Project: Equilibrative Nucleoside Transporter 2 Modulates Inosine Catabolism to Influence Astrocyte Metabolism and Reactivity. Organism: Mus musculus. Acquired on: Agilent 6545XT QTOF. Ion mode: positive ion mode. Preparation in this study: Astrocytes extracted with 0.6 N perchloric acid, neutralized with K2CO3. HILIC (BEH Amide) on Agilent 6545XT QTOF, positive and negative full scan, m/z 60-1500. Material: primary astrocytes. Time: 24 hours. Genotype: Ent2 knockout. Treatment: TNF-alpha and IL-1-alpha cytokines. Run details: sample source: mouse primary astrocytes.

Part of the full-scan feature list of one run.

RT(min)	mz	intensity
1.21	137.013	1.8e3
1.23	157.083	3.3e4
1.23	74.096	3.0e3
1.23	317.174	2.1e3
1.24	108.080	3.1e3
1.24	114.967	2.4e3
1.24	107.072	1.9e3
1.24	162.127	1.8e3
1.25	387.101	2.1e3
1.25	152.107	2.0e3
1.25	148.112	1.8e3
1.25	120.081	1.6e3
1.25	231.027	1.2e6
1.25	199.984	4.4e5
1.25	122.097	3.5e5
1.25	156.139	1.2e5
1.25	174.004	6.4e4
1.25	253.008	4.2e4
1.25	142.962	3.1e4
1.25	116.016	2.2e4
1.25	116.983	1.0e4
1.25	150.128	8.8e3
1.25	84.974	5.0e3
1.25	164.144	3.4e3
1.25	97.065	1.5e3
1.26	136.112	3.5e4
1.26	142.122	3.3e4
1.26	116.107	3.2e4
1.26	192.160	2.5e4
1.26	58.065	1.3e4
1.26	121.089	3.9e3
1.26	386.156	3.6e3
1.26	268.981	3.4e3
1.26	180.175	2.2e3
1.26	154.123	2.0e3
1.26	124.087	1.9e3
1.26	372.140	1.5e3
1.27	198.149	2.6e3
1.27	100.075	2.2e3
1.27	170.118	1.9e3
1.27	77.038	1.7e3
1.28	138.091	5.6e4
1.28	281.160	5.7e3
1.28	119.086	2.5e3
1.28	96.068	2.4e3
1.28	130.086	2.3e3
1.29	312.978	3.9e5
1.29	239.149	8.9e4
1.29	123.055	8.6e4
1.29	195.123	8.5e4
1.29	283.175	5.0e4
1.29	217.104	4.7e4
1.29	388.254	3.2e4
1.29	227.176	3.0e4
1.29	344.228	2.9e4
1.29	432.280	2.7e4
1.29	476.306	2.2e4
1.29	187.053	2.0e4
1.29	520.332	2.0e4
1.29	229.010	1.8e4
1.29	83.060	1.8e4
1.29	564.358	1.7e4
1.29	133.086	1.7e4
1.29	261.130	1.6e4
1.29	327.201	1.6e4
1.29	111.091	1.4e4
1.29	300.201	1.2e4
1.29	608.385	1.2e4
1.29	97.076	8.7e3
1.29	652.410	8.5e3
1.29	202.180	8.3e3
1.29	143.082	6.9e3
1.29	305.157	6.7e3
1.29	367.132	6.4e3
1.29	177.112	5.7e3
1.29	696.436	5.4e3
1.29	228.116	4.8e3
1.29	371.227	4.2e3
1.29	604.353	3.9e3
1.29	648.379	3.8e3
1.29	400.342	3.8e3
1.29	560.326	3.5e3
1.29	115.087	3.5e3
1.29	100.113	3.4e3
1.29	297.101	3.3e3
1.29	244.264	3.1e3
1.29	692.404	3.0e3
1.29	286.997	2.9e3
1.29	516.301	2.7e3
1.29	740.462	2.7e3
1.29	139.123	2.6e3
1.29	312.046	2.6e3
1.29	349.183	2.2e3
1.29	249.157	2.2e3
1.29	196.169	1.9e3
1.29	736.431	1.8e3
1.29	472.274	1.8e3
1.29	277.104	1.8e3
1.29	734.567	1.7e3
1.29	784.488	1.7e3
